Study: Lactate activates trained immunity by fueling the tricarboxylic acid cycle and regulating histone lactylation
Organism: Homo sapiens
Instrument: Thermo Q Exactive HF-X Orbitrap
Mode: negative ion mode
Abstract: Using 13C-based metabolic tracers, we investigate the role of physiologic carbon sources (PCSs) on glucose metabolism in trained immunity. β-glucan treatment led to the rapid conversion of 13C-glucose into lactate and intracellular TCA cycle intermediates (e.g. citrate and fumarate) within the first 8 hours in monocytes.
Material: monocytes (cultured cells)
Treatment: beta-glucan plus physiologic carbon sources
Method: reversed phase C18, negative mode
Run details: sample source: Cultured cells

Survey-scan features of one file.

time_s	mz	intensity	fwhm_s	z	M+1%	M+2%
615	576.331	2.9e4	4	-	-	-
615	421.272	2.3e4	3	-	-	-
615	858.569	1.8e4	10	1	39	-
615	378.291	1.6e4	9	-	-	-
615	493.355	1.3e4	12	-	-	-
615	501.222	1.0e4	6	-	-	-
615	239.060	1.0e4	26	-	-	-
615	97.825	1.0e4	26	-	-	-
616	819.521	2.4e5	9	1	54	-
616	587.508	2.2e5	3	1	38	-
616	325.184	8.9e4	4	-	-	-
616	323.220	7.7e4	3	1	19	-
616	393.294	4.8e4	59	1	15	-
616	869.537	4.1e4	5	1	60	-
616	449.303	3.8e4	3	-	-	-
616	550.350	3.5e4	4	-	-	-
616	391.358	3.3e4	6	1	28	-
616	351.290	3.1e4	3	-	-	-
616	870.590	2.9e4	8	1	51	-
616	94.571	2.6e4	12	-	-	-
616	129.019	2.3e4	25	-	-	-
616	511.473	2.2e4	3	-	-	-
616	863.604	2.0e4	19	-	-	-
616	492.309	1.7e4	4	-	-	-
616	106.912	1.5e4	6	-	-	-
616	442.166	1.5e4	3	-	-	-
616	421.280	1.3e4	5	-	-	-
616	355.158	1.3e4	3	-	-	-
616	132.868	1.2e4	14	-	-	-
616	76.844	1.2e4	3	-	-	-
616	471.262	1.1e4	14	-	-	-
616	140.978	1.1e4	7	-	-	-
616	86.063	1.1e4	6	-	-	-
616	840.544	1.1e4	6	-	-	-
616	222.158	1.0e4	16	-	-	-
616	141.019	1.0e4	13	-	-	-
616	813.587	1.0e4	15	-	-	-
616	838.505	9.8e3	8	-	-	-
617	168.949	2.4e5	5	-	-	-
617	381.260	1.6e5	4	1	19	34
617	301.238	1.6e5	4	1	18	-
617	745.505	1.4e5	5	1	45	-
617	128.035	9.6e4	19	-	-	-
617	585.510	7.5e4	3	1	40	-
617	830.500	6.7e4	7	1	67	17
617	122.907	5.9e4	3	-	-	-
617	788.527	5.7e4	8	1	55	-
617	451.283	5.6e4	3	1	19	-
617	833.613	5.6e4	25	1	33	-
617	667.533	5.6e4	3	-	-	-
617	727.530	4.8e4	6	1	39	-
617	394.263	4.5e4	6	1	14	-
617	186.114	4.5e4	11	-	-	-
617	601.523	4.1e4	4	1	51	-
617	124.007	3.8e4	5	-	-	-
617	166.970	2.6e4	4	-	-	-
617	855.507	2.5e4	7	-	-	-
617	371.238	2.3e4	4	-	-	-
617	187.942	2.2e4	12	-	-	-
617	459.294	2.2e4	4	-	-	-
617	798.531	2.0e4	8	1	65	-
617	312.172	1.9e4	3	-	-	-
617	154.933	1.9e4	3	-	-	-
617	732.500	1.9e4	6	1	69	-
617	526.351	1.8e4	3	-	-	-
617	391.273	1.6e4	7	-	-	-
617	143.035	1.3e4	19	-	-	-
617	327.290	1.3e4	3	-	-	-
617	376.775	1.3e4	6	-	-	-
617	695.468	1.3e4	3	-	-	-
617	878.594	1.2e4	15	-	-	-
617	85.726	1.2e4	3	-	-	-
617	377.775	1.2e4	6	-	-	-
617	391.208	1.1e4	3	-	-	-
617	152.035	1.1e4	15	-	-	-
617	159.030	1.1e4	11	-	-	-
617	684.511	1.1e4	9	-	-	-
617	143.071	1.0e4	23	-	-	-
617	832.552	9.5e3	10	-	-	-
617	293.248	6.1e4	3	1	21	-
617	125.001	5.7e4	4	-	-	-
617	115.921	5.3e4	23	-	-	-
617	681.511	5.2e4	15	1	40	-
617	459.237	4.5e4	22	1	29	37
617	368.262	3.6e4	3	-	-	-
617	297.153	3.6e4	4	-	-	-
617	805.525	3.2e4	10	-	-	-
617	117.019	2.9e4	21	-	-	-
617	94.990	2.8e4	4	-	-	-
617	91.813	2.6e4	4	-	-	-
617	90.028	2.1e4	68	-	-	-
617	899.532	2.0e4	6	-	-	-
617	194.964	1.3e4	3	-	-	-
617	167.035	9.9e3	27	-	-	-
617	493.365	9.3e3	12	-	-	-
618	403.358	2.8e4	9	-	-	-
618	780.570	1.9e4	14	-	-	-
618	395.275	1.5e4	6	-	-	-
618	593.366	1.5e4	3	-	-	-
618	401.291	1.2e4	4	-	-	-
618	481.330	1.1e4	7	-	-	-
618	860.512	1.1e4	8	1	87	-
618	580.362	9.9e3	3	-	-	-
618	307.255	7.4e4	4	-	-	-
618	612.353	5.4e4	7	1	29	-
618	449.363	2.1e4	8	-	-	-
619	773.585	2.1e4	13	-	-	-
619	144.046	2.0e4	18	-	-	-
619	687.541	1.4e4	3	-	-	-
620	171.103	1.9e4	114	-	-	-
620	88.818	1.7e4	2	-	-	-
620	379.279	1.9e5	12	-	-	-
620	449.312	8.7e4	82	-	-	-
620	638.574	1.2e4	4	-	-	-
620	307.264	1.0e4	5	-	-	-
620	220.146	9.6e3	15	-	-	-
621	491.314	1.4e4	7	-	-	-
621	343.264	1.2e4	2	-	-	-
621	465.298	2.3e5	4	1	27	-
621	435.288	3.3e4	3	-	-	-
621	951.541	2.9e4	8	1	71	-
621	949.509	1.5e4	5	-	-	-
621	774.587	1.2e4	16	-	-	-
622	112.972	3.5e4	5	-	-	-
622	815.508	2.6e4	5	-	-	-
622	885.493	1.1e4	4	-	-	-
622	138.971	1.0e4	5	-	-	-
622	245.139	9.8e3	15	-	-	-
623	381.259	2.2e5	4	1	14	33
623	311.168	2.2e5	2	1	20	-
623	325.184	1.9e5	3	1	17	-
623	168.949	1.7e5	4	-	-	-
623	778.564	1.6e5	15	1	47	-
623	70.314	1.6e5	4	-	-	-
623	122.907	1.3e5	2	-	-	-
623	100.934	1.3e5	6	-	-	-
623	83.171	1.3e5	4	-	-	-
623	186.882	1.2e5	4	-	-	-
623	339.200	1.1e5	4	1	25	-
623	795.521	1.1e5	5	1	53	17
623	563.505	1.0e5	4	1	48	-
623	70.564	1.0e5	4	-	-	-
623	377.288	9.4e4	13	-	-	-
623	840.523	9.4e4	4	1	50	-
623	349.236	8.8e4	4	1	15	-
623	83.061	8.6e4	4	-	-	-
623	297.153	8.6e4	3	-	-	-
623	265.148	8.2e4	4	-	-	-
623	627.540	8.0e4	5	1	42	-
623	572.482	7.9e4	6	1	31	27
623	90.836	7.1e4	4	-	-	-
623	804.521	6.3e4	11	-	-	-
623	125.001	5.0e4	4	-	-	-
623	769.484	4.6e4	4	1	41	-
623	186.885	4.4e4	4	-	-	-
623	558.321	4.4e4	3	-	-	-
623	280.927	4.3e4	3	-	-	-
623	231.932	4.2e4	5	-	-	-
623	187.133	3.5e4	4	-	-	-
623	78.959	3.2e4	2	-	-	-
623	845.538	3.2e4	3	1	66	-
623	822.532	3.2e4	10	1	42	-
623	70.565	3.2e4	4	-	-	-
623	279.951	3.1e4	4	-	-	-
623	154.933	3.1e4	3	-	-	-
623	376.927	2.9e4	4	-	-	-
623	282.555	2.9e4	4	-	-	-
623	90.947	2.7e4	3	-	-	-
623	191.020	2.6e4	8	-	-	-
623	98.965	2.6e4	2	-	-	-
623	94.981	2.6e4	4	-	-	-
623	506.325	2.4e4	3	-	-	-
623	152.986	2.3e4	3	-	-	-
623	204.378	2.3e4	4	-	-	-
623	81.000	2.3e4	3	-	-	-
623	269.131	2.3e4	5	-	-	-
623	94.990	2.2e4	4	-	-	-
623	91.813	2.2e4	4	-	-	-
623	371.238	2.1e4	4	-	-	-
623	113.055	2.0e4	33	-	-	-
623	108.049	1.9e4	3	-	-	-
623	180.034	1.9e4	5	-	-	-
623	626.484	1.8e4	3	-	-	-
623	303.801	1.7e4	5	-	-	-
623	769.506	1.7e4	4	-	-	-
623	328.168	1.7e4	4	-	-	-
623	95.952	1.6e4	5	-	-	-
623	98.956	1.6e4	3	-	-	-
623	126.953	1.5e4	4	-	-	-
623	596.357	1.4e4	6	-	-	-
623	417.223	1.4e4	3	-	-	-
623	83.505	1.2e4	3	-	-	-
623	886.584	1.1e4	9	-	-	-
623	301.217	1.1e4	12	-	-	-
623	145.087	1.0e4	27	-	-	-
623	329.153	1.0e4	4	-	-	-
623	165.056	9.6e3	4	-	-	-
623	835.619	9.4e3	5	-	-	-
623	421.272	9.1e4	2	-	-	-
623	325.275	4.8e4	3	-	-	-
623	773.515	1.4e4	5	-	-	-
623	475.264	1.4e4	6	-	-	-
623	450.299	1.4e4	6	-	-	-
623	779.490	1.3e4	5	-	-	-
623	724.531	1.2e4	25	1	56	-
623	645.453	1.0e4	8	-	-	-
624	909.552	1.5e5	9	1	60	20
624	303.797	4.3e4	4	-	-	-
624	880.517	1.8e4	8	-	-	-
624	635.424	1.5e4	6	-	-	-
624	233.047	1.1e4	20	-	-	-
624	399.251	2.1e4	2	-	-	-
624	74.025	1.5e4	22	-	-	-
625	82.818	1.1e5	4	-	-	-
625	663.540	5.6e4	4	1	49	-
625	82.818	3.3e4	4	-	-	-
625	83.068	2.4e4	4	-	-	-
625	209.067	1.8e4	16	-	-	-
625	599.500	1.5e4	9	-	-	-
625	135.045	9.3e3	9	-	-	-
625	914.558	1.1e5	12	1	59	17
625	353.342	7.7e4	7	1	34	-
625	492.362	6.1e4	106	-	-	-
625	128.035	6.0e4	180	-	-	-
625	548.296	4.4e4	3	1	26	-
625	120.079	4.3e4	4	-	-	-
625	135.031	2.6e4	15	-	-	-
625	269.212	2.5e4	150	-	-	-
625	806.501	2.1e4	9	1	61	-
625	638.574	2.0e4	9	-	-	-
625	892.575	1.8e4	8	1	53	-
625	677.558	1.7e4	3	-	-	-
625	493.355	1.4e4	35	-	-	-
625	776.491	1.3e4	6	-	-	-
625	120.081	1.3e4	3	-	-	-
625	167.056	1.2e4	80	-	-	-
625	329.240	9.9e3	4	-	-	-
625	381.275	9.4e3	7	-	-	-
626	164.072	2.1e4	61	-	-	-
627	269.248	3.3e4	5	-	-	-
627	168.989	1.9e4	83	-	-	-
627	391.304	1.3e4	11	-	-	-
628	508.340	2.7e4	4	1	36	-
628	142.093	2.6e4	4	-	-	-
628	636.351	1.9e4	4	1	38	-
629	377.289	4.3e4	12	-	-	-
629	435.288	4.1e4	3	1	26	-
629	864.544	1.5e4	7	1	55	-
630	319.264	2.1e4	5	1	32	-
630	235.121	1.2e4	9	-	-	-
630	869.538	1.2e4	6	-	-	-
630	910.585	1.0e4	7	-	-	-
631	857.523	1.5e5	7	1	54	15
631	84.725	5.6e4	9	-	-	-
631	506.325	4.0e4	4	1	22	-
631	604.494	1.5e4	7	1	48	-
631	190.629	1.4e4	11	-	-	-
632	749.515	3.3e4	10	1	60	-
632	84.837	1.7e4	9	-	-	-
632	269.248	7.6e4	3	1	22	-
632	745.505	4.6e4	8	-	-	-
632	76.817	9.4e3	4	-	-	-
633	594.378	1.9e4	4	1	33	-
634	771.522	2.0e5	8	1	47	12
634	75.009	6.2e4	9	-	-	-
634	814.506	2.0e4	6	-	-	-
635	793.506	1.2e5	8	1	49	-
635	719.468	2.6e4	8	1	45	15
636	449.303	6.1e4	4	1	23	10
636	592.866	2.4e4	33	-	-	-
636	743.489	2.0e4	8	1	59	53
636	212.893	1.4e4	11	-	-	-
636	671.469	1.1e4	7	1	49	-
636	212.646	9.4e3	12	-	-	-
637	357.280	1.9e5	5	1	24	3
637	94.621	5.1e4	10	-	-	-
637	212.643	3.0e4	11	-	-	-
637	372.312	2.6e4	3	1	22	-
637	165.041	1.7e4	4	-	-	-
638	94.509	1.2e5	12	-	-	-
639	746.512	2.2e4	13	-	-	-
639	295.264	1.1e5	3	1	18	-
639	377.288	2.8e4	8	-	-	-
639	719.536	1.9e4	7	1	46	-
640	918.551	3.3e4	20	1	59	20
640	856.518	1.8e4	6	-	-	-
640	890.559	1.2e4	10	1	60	-
640	788.584	1.1e4	20	-	-	-
640	782.538	1.4e4	6	1	58	-
641	379.358	3.8e4	8	1	30	-
641	377.287	2.3e4	4	-	-	-
641	896.548	1.9e4	7	1	72	-
641	391.273	1.0e4	6	-	-	-
642	377.262	3.5e4	7	-	-	-
642	145.051	2.1e4	10	-	-	-
642	907.537	1.1e4	8	1	69	-
642	494.325	1.3e4	4	1	27	-
643	403.306	9.5e4	4	1	23	-
643	443.247	4.2e4	4	1	18	11
644	391.283	1.8e4	3	-	-	-
644	828.521	1.7e4	6	1	49	-
644	490.330	1.2e4	4	-	-	-
645	192.378	2.1e4	10	-	-	-
645	391.274	1.4e4	18	-	-	-
646	85.503	8.3e4	10	-	-	-
646	85.614	2.7e4	9	-	-	-
646	407.295	1.8e4	4	1	34	-
646	582.378	1.4e4	4	1	29	-
646	491.359	2.3e5	89	-	-	-
646	596.490	1.7e4	6	1	38	-
647	303.798	1.4e4	8	-	-	-
648	383.296	1.9e4	3	1	29	-
648	837.495	1.4e4	7	1	53	-
648	892.611	1.5e4	16	1	61	-
649	888.563	5.6e4	12	1	27	-
649	743.468	2.5e4	7	1	38	-
649	953.542	1.7e4	9	1	59	-
649	894.590	1.4e4	8	1	50	-
649	284.267	1.8e5	2	-	-	-
649	145.051	2.5e4	4	-	-	-
649	98.509	2.2e4	10	-	-	-
649	798.535	1.3e4	6	1	47	-
649	974.520	9.5e3	8	-	-	-
650	98.397	6.5e4	9	-	-	-
650	221.390	1.7e4	10	-	-	-
650	187.942	1.4e4	7	-	-	-
651	616.867	1.7e4	17	-	-	-
651	971.510	1.4e4	3	1	49	-
651	727.531	5.9e4	7	1	48	11
651	731.489	3.5e4	7	1	51	11
651	311.168	3.2e4	4	1	16	-
651	693.474	2.7e4	5	1	47	62
651	325.184	2.6e4	4	1	23	-
651	390.907	2.5e4	20	-	-	-
651	231.931	1.8e4	11	-	-	-
651	126.905	1.8e4	4	-	-	-
651	265.148	1.8e4	4	-	-	-
651	130.944	1.6e4	4	-	-	-
651	629.556	1.5e4	5	1	43	-
651	641.574	1.5e4	3	1	59	-
651	70.818	1.4e4	4	-	-	-
651	122.907	1.3e4	4	-	-	-
651	112.972	1.2e4	4	-	-	-
651	297.153	1.1e4	4	-	-	-
652	821.537	8.7e4	7	1	57	17
652	381.260	7.6e4	3	1	20	33
652	329.270	7.1e4	4	1	21	-
652	725.515	7.0e4	7	1	48	-
652	784.496	6.7e4	10	1	57	15
652	75.009	6.6e4	14	-	-	-
652	100.934	4.9e4	5	-	-	-
652	168.949	4.3e4	5	-	-	-
652	115.921	4.3e4	5	-	-	-
652	70.817	4.1e4	4	-	-	-
652	681.511	2.5e4	5	1	44	43
652	191.020	2.2e4	7	-	-	-
652	367.244	2.1e4	4	-	-	-
652	844.554	1.8e4	5	1	52	-
652	269.131	1.4e4	3	-	-	-
652	125.001	1.4e4	4	-	-	-
652	695.527	9.9e3	6	1	50	-
652	775.553	8.4e4	11	1	47	11
652	797.537	2.3e4	5	-	-	-
652	351.252	2.3e4	5	1	26	-
652	788.548	1.8e4	16	1	48	-
652	761.536	1.6e4	12	-	-	-
652	376.927	1.2e4	11	-	-	-
652	708.530	9.4e3	5	-	-	-
653	772.526	6.0e4	5	-	-	-
653	918.590	4.0e4	13	1	58	-
653	801.616	1.9e4	11	-	-	-
653	807.506	1.3e4	8	1	54	-
654	151.061	1.1e4	10	-	-	-
655	745.484	6.1e4	13	-	-	-
655	854.596	3.7e4	13	1	43	-
655	760.533	2.7e4	14	-	-	-
655	616.366	2.3e4	22	1	32	-
655	838.565	1.9e4	14	1	54	-
655	89.400	1.5e4	11	-	-	-
655	782.538	1.4e4	8	1	56	-
655	872.569	1.3e4	12	-	-	-
655	693.546	1.0e4	23	-	-	-
655	872.548	5.5e4	8	1	59	16
655	393.295	3.5e4	7	1	14	-
655	461.249	2.0e4	4	2	57	-
656	923.508	4.3e4	4	1	45	16
657	738.510	1.5e5	10	1	40	14
657	359.295	1.1e5	4	1	24	-
657	819.500	5.4e4	7	1	52	-
657	746.487	3.2e4	13	1	29	-
657	751.552	2.5e4	17	1	27	-
657	838.601	1.5e4	15	1	58	20
657	892.539	1.3e4	7	1	50	-
657	766.543	1.1e4	15	1	52	-
657	819.521	2.1e4	7	1	42	-
657	907.537	2.0e4	7	1	53	-
657	856.516	1.3e4	14	-	-	-
657	843.523	1.2e4	7	-	-	-
658	77.321	1.5e4	4	-	-	-
659	750.549	5.1e4	17	-	-	-
